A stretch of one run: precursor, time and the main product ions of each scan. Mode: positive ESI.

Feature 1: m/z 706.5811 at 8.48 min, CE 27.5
184.0740=999
185.0774=110
186.0784=93
86.0967=36

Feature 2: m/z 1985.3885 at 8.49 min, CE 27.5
645.4874=999
184.0739=512
769.4772=382
666.4828=337
828.5461=292
542.4913=276
146.9819=166
725.5607=163
198.0895=118
623.5073=116
958.2884=82
1025.9684=68
475.1120=66
448.1677=61
250.8330=52
171.3940=45
145.4518=36

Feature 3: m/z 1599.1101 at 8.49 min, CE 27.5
184.0738=999
645.4823=817
146.9817=458
666.4902=300
646.4957=267
1352.0305=248
542.4947=243
828.5616=228
725.5688=221
1056.0670=207
492.5108=175

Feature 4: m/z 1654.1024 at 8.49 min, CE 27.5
184.0737=999
1061.6947=408
1260.4607=399
1238.3240=388
905.5024=336
473.7977=327
617.1133=315
226.5504=264
267.1313=251
150.0515=250
149.5588=214
159.0347=198
115.9648=157

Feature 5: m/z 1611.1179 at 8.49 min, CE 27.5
184.0739=999
806.5698=45
645.4929=26
124.9998=24

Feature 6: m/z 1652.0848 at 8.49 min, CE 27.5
184.0733=999
645.4905=472
1247.3130=357
834.9353=320
947.0665=300
488.0633=285
333.7576=256
195.9537=255
197.8078=243
247.4657=242
173.6653=224
146.9818=219
206.7799=209
205.0615=204
173.8035=181
133.3164=165
131.2451=159
119.6146=146

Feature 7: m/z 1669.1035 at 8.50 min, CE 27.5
184.0737=999
645.4846=703
769.4738=420
646.4941=295
828.5521=210
146.9816=166
770.4857=164
1184.4091=109
367.4014=87
404.8252=87
471.8470=80
222.7310=75
193.1852=72
174.6734=66
124.9998=60
161.5898=58
186.7924=57
179.4164=54

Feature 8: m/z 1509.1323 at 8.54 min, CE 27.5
184.0739=999
125.0001=32
806.5687=21

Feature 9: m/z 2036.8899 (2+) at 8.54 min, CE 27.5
645.4869=999
828.5532=672
769.4817=658
646.4907=259
829.5562=253
770.4846=228
623.5079=90
830.5638=44
769.6172=32
828.7120=29
820.5870=28
647.4984=27
1634.1406=26
2372.2947=25
513.2436=24
624.5152=22
621.0408=20

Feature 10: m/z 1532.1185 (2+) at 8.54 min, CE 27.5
666.4856=999
542.4930=816
645.4874=616
667.4889=599
725.5591=553
646.4893=410
543.4954=404
726.5613=402
828.5537=382
769.4811=328
829.5573=304
770.4824=272
623.5090=54
645.5901=40
2649.8372=34
1434.7515=31
624.5046=29
1099.7601=29

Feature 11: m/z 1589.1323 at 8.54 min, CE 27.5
184.0739=999
185.0780=75
124.9997=42
542.4957=26
198.0893=24

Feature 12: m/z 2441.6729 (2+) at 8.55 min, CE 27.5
645.4868=999
828.5540=868
769.4790=696
829.5542=484
646.4905=422
770.4817=327
671.5029=74
854.5798=71
623.5082=64
830.5580=62
1634.1188=62
645.5887=58
1635.0948=57
647.4969=54
1730.7736=44
1669.8715=44
1491.3827=44
795.5074=42

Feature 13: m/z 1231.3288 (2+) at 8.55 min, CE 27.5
645.4872=999
769.4789=432
828.5544=329
646.4902=300
770.4796=158
829.5569=117
623.5069=101
513.2390=39
624.5117=32
507.8127=24
2416.2705=23

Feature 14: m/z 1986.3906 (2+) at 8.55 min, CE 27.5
645.4877=999
828.5547=686
769.4781=564
666.4849=393
646.4893=258
829.5605=255
725.5578=236
542.4916=231
770.4774=178
667.4897=87
726.5622=83
623.5075=80
543.4941=66
645.3801=52

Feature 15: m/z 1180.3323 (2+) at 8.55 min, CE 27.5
645.4874=999
666.4844=743
542.4930=691
769.4798=560
828.5529=391
646.4891=326
725.5585=320
667.4873=165
543.4985=150
770.4818=123
829.5577=117
726.5641=101
623.5035=79
701.5613=54
1145.1821=43
501.1439=29
211.3907=29
198.0887=29

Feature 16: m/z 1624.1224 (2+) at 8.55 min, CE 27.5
645.4883=999
769.4803=615
828.5526=526
646.4903=511
829.5583=287
770.4847=277
806.5776=213
478.3322=163
807.5759=143
623.5021=143
550.3296=140
771.4861=108
1355.2311=99
2375.0864=96
1538.8289=92
255.0610=68
281.6232=64

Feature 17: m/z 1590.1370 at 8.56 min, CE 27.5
184.0739=999
185.0782=92
645.4883=86
124.9999=47
542.4948=40
646.4952=39
198.0879=36
769.4816=34
577.5652=33
594.3140=28
1427.4794=27
484.4140=23
460.7987=22

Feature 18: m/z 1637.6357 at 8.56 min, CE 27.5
184.0739=999
645.4890=86
646.4902=86
647.4932=55
146.9821=51
198.0896=33
770.4807=27
806.5753=25
125.0001=24
771.4851=24
769.4855=21
829.5625=21

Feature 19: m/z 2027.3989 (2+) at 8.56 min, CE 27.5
645.4867=999
769.4803=957
828.5516=858
829.5630=584
646.4926=534
671.5047=337
3711.2700=216
666.4869=211
806.5778=210
770.4811=206
542.4932=163
1599.1942=162
725.5578=153
623.5000=153
647.4902=149
721.9688=134
423.6056=112
335.6578=105

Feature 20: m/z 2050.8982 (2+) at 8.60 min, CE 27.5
645.4863=999
769.4821=760
828.5534=717
671.5022=412
646.4889=337
854.5706=266
829.5648=258
795.4952=246
770.4867=214
701.5563=148
760.6357=102
577.5687=96
623.5097=91
672.5137=70
1348.5752=70
1531.5083=66
796.5179=66
666.4839=65

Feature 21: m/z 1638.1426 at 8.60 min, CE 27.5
184.0739=999
125.0001=37
198.0898=21

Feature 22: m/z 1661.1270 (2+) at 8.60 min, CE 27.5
671.5033=999
645.4877=982
672.5064=576
769.4804=547
795.4950=527
646.4904=510
854.5701=470
828.5529=393
796.4993=353
829.5561=322
770.4843=319
855.5714=312
623.5048=74
649.5225=67
624.5129=60
650.5236=54
701.5657=47
577.5616=40

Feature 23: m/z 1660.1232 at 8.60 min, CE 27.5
671.5032=999
645.4875=968
146.9822=316
769.4795=302
795.4977=294
828.5519=193
854.5709=157
649.5218=104
623.5023=101
198.0896=54
513.2403=48
701.5613=39
577.5649=33
672.5188=23
1152.2319=22

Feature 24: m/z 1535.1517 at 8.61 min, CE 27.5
184.0738=999
125.0000=51
185.0776=38

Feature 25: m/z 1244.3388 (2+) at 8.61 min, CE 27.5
645.4869=999
671.5029=593
769.4794=514
828.5527=342
646.4921=277
795.4913=248
854.5732=227
672.5047=206
770.4807=159
829.5772=120
623.5023=119
796.5007=102
577.5665=95
701.5586=78
760.6320=64
855.5770=58
578.5671=40
513.2417=40

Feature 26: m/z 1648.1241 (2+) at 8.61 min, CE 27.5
645.4865=999
769.4785=576
828.5527=495
671.5030=381
646.4914=361
770.4859=280
854.5717=233
829.5605=228
795.4942=220
672.5099=142
760.6331=137
796.4972=109
701.5610=103
623.5087=102
855.5729=97
577.5667=79
2748.0330=55
1342.9110=47

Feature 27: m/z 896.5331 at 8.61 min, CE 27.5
645.4877=999
146.9821=353
769.4780=277
86.0966=230
828.5564=117
91.9492=116
623.5041=114
91.9556=42
513.2333=35
577.5639=30
95.0858=25
217.9419=22
623.8586=22
196.0071=21

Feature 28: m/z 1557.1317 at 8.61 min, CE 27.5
542.4905=999
666.4850=566
671.5029=520
543.4962=513
667.4915=385
577.5671=368
672.5073=333
146.9814=294
701.5621=250
726.5748=191
795.5031=162
725.5652=162
184.0738=154
854.5704=154
855.5751=127
198.0897=96
474.6609=91
299.0382=80

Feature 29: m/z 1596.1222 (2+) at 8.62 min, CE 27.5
645.4879=999
666.4844=629
769.4777=546
671.5064=410
725.5624=400
542.4916=398
854.5732=393
828.5560=388
577.5676=362
701.5583=336
795.5026=275
672.5015=269
760.6318=242
855.5815=208
2483.0237=207
578.5703=183
702.5638=178
646.4934=178

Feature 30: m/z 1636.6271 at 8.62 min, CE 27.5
646.4902=999
645.4865=790
647.4946=367
184.0741=330
146.9821=325
770.4837=306
769.4806=279
771.4934=223
671.5063=210
829.5598=153
828.5576=122
830.5686=111
624.5112=101
623.5078=90
198.0898=80
621.4869=71
701.5461=69
795.5042=58

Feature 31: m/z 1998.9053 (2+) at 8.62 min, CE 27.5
645.4869=999
769.4852=704
666.4839=562
701.5617=506
828.5563=491
671.5039=480
854.5746=341
725.5641=327
646.4916=269
829.5667=260
577.5667=253
1766.8287=223
578.5703=222
795.5042=216
2860.8804=215
1676.2263=195
542.4909=190

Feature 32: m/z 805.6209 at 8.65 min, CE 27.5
184.0740=999
86.0967=56
146.9823=32
622.4916=24

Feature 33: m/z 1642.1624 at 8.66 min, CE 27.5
184.0740=999
185.0768=128
645.4868=109
701.5540=79
186.0783=74
1428.7333=63
577.5624=59
971.6981=58
671.5002=57
582.3762=53
413.1915=51
933.8001=48
681.0819=44
328.6370=43
303.6521=38
124.9999=37
215.4313=36
213.3994=34

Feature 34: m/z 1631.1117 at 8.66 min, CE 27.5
184.0739=999
542.4982=115
577.5662=113
645.4836=105
671.5046=101
672.5109=101
769.4895=89
146.9818=88
831.6292=68
584.4448=62
398.5829=57
254.2257=57
348.9722=55
412.3071=54
185.0760=54
303.8725=48
222.5137=47
152.7704=42

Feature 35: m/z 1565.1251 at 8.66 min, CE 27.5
184.0738=999
577.5707=98
576.5599=61
185.0759=49
700.5421=43
1405.4844=41
1154.7888=40
645.4902=40
666.4904=39
146.9820=30
281.8710=29
292.9360=29
289.0154=28
125.0000=25
231.7395=25
199.7681=23
181.4939=22

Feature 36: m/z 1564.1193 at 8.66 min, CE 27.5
184.0740=999
701.5593=68
645.4866=64
577.5756=63
828.5546=42
1481.4850=41
1414.6803=41
1518.8665=39
662.9624=34
146.9823=32
193.5219=24
168.0384=23
121.4704=20

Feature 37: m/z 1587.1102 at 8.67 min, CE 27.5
184.0739=999
146.9816=553
671.5078=542
577.5661=451
672.5072=323
571.4722=226
645.4832=206
1325.7589=203
1206.7616=197
1423.5013=195
701.5652=190
419.2685=178
652.7027=175
376.4268=166
495.1618=162
609.4097=159
353.1844=154
218.7395=123

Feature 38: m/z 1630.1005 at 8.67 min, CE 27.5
184.0738=999
645.4899=196
577.5660=94
671.5046=92
146.9818=83
1311.8136=78
1459.5791=75
646.4886=75
906.8986=69
446.2820=64
611.1271=64
515.7239=64
446.3519=63
415.6306=58
372.5366=57
355.4091=52
324.4705=48
243.8995=47

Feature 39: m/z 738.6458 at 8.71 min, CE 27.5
184.0740=999
86.0967=37

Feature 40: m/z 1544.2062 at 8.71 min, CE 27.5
184.0739=999
577.5673=60
578.5710=46
146.9823=45
701.5582=37
621.4849=37
702.5602=37
124.9998=34
622.4877=32
1455.7194=28
1387.2498=26
762.6682=25
579.5679=24
592.2267=23

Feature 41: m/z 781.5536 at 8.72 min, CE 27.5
184.0740=999
146.9823=118
86.0967=94
185.0781=77
598.4903=45
91.9541=28

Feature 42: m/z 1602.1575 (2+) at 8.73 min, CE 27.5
621.4896=999
804.5515=601
622.4937=598
577.5668=459
2971.9006=452
1652.4767=449
671.5032=448
645.4908=440
745.4806=438
1835.5615=424
760.6255=388
689.2689=337
397.1027=288

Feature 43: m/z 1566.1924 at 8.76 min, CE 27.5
184.0740=999
185.0774=154
186.0783=50
125.0002=34
783.5759=20

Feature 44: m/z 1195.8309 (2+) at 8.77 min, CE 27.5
621.4872=999
745.4805=473
804.5536=461
622.4902=277
746.4836=157
805.5566=139
599.5067=83
313.2744=52
600.5081=34
489.2372=30
198.0888=29

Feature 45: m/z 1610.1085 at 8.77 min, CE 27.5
621.4862=999
645.4901=742
184.0739=486
745.4819=465
146.9816=364
804.5515=346
769.4854=229
828.5442=184
544.1248=172
620.1647=157
584.2436=141
292.6281=136
353.3177=131
447.6833=129
357.8598=129
177.0221=120
263.0258=116
234.2113=111

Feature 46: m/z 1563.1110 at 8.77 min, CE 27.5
184.0739=999
782.5712=45
621.4874=38
125.0004=27
622.4907=25
146.9826=22

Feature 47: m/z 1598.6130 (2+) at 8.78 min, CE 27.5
621.4852=999
804.5528=647
745.4757=490
645.4935=422
828.5538=253
805.5651=168
622.4941=166
2875.2676=162
746.4838=153
1763.0448=138
2494.2524=128
1748.3865=124
1159.7601=123
978.8425=107
599.4985=105
313.1008=88
320.6934=85

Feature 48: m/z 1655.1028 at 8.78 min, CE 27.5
184.0739=999
621.4877=161
622.4923=109
745.4784=96
804.5543=59
820.7625=53
776.8854=52
242.7333=44
156.3412=37
172.8384=34
163.0191=32
124.9991=30
132.8870=28
128.3084=25

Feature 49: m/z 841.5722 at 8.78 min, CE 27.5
91.9504=999
184.0740=382
605.4739=265
109.9744=222

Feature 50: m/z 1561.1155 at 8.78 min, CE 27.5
621.4895=999
184.0734=803
146.9812=346
720.1660=292
1157.3998=290
489.2356=288
287.8178=254
203.9400=215
109.8137=119

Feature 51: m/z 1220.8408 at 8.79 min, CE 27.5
91.9532=999
621.4827=320
85.9084=220
434.2867=217
469.1597=215
1138.3551=213
530.7319=190
84.9905=178
324.3638=177
85.9131=166
97.8797=149

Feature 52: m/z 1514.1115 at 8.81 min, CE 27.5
184.0739=999
125.0003=30

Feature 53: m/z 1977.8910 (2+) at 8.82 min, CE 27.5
621.4873=999
804.5540=930
745.4802=634
622.4911=267
805.5566=255
746.4851=181
599.5062=84
1586.1078=53
313.2755=32
1587.1125=31
806.5602=29
796.5916=29
489.2376=28
600.5104=24
747.4879=21
623.4960=20

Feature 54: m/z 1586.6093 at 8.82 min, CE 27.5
621.4871=999
745.4801=338
804.5536=252
146.9821=197
622.4905=133
599.5044=71
313.2740=57
746.4818=49
805.5574=46
198.0894=41
489.2375=35

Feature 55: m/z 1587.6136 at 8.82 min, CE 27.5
621.4870=999
622.4908=714
184.0739=377
745.4798=335
146.9821=328
746.4836=278
804.5529=229
805.5573=209
623.4941=80
599.5042=75
313.2749=71
600.5065=61
198.0895=53
489.2378=42
806.5580=32
747.4879=29

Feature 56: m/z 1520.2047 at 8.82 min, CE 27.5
184.0739=999
125.0008=37
900.7199=24
309.3335=20
901.3603=20

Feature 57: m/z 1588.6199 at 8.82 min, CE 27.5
184.0739=999
622.4902=171
621.4874=170
623.4949=78
146.9822=69
746.4852=67
745.4818=51
805.5547=51
806.5638=46
804.5450=32
747.4869=32
198.0893=31
125.0000=29
782.5732=22

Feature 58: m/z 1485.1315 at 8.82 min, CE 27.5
184.0738=999
304.6623=38
147.9384=37
117.5298=30

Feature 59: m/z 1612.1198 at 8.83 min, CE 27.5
621.4869=999
647.5054=563
184.0736=466
146.9819=245
771.4992=195
1303.9745=152
745.4883=150
198.0876=135
622.4924=121
331.4434=95
199.6845=84
125.0008=73
143.5474=62
119.5154=59

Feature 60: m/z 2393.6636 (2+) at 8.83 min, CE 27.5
804.5533=999
621.4855=802
745.4814=619
805.5616=264
622.4877=196
782.5651=163
3233.5674=157
1915.4253=156
342.6731=156
746.4811=155
1240.7549=131
533.6176=130
775.2598=125
739.0842=123
545.8561=121

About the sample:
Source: Mus musculus
Acquired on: Thermo Q Exactive Orbitrap
Treatment: dimethyl fumarate
Medium: control diet
Material: blood plasma
This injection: chromatography: Reversed phase; Thermo Acclaim C30 (150 x 2.1mm,3um); sample source: Plasma; diet: ctrl
Title: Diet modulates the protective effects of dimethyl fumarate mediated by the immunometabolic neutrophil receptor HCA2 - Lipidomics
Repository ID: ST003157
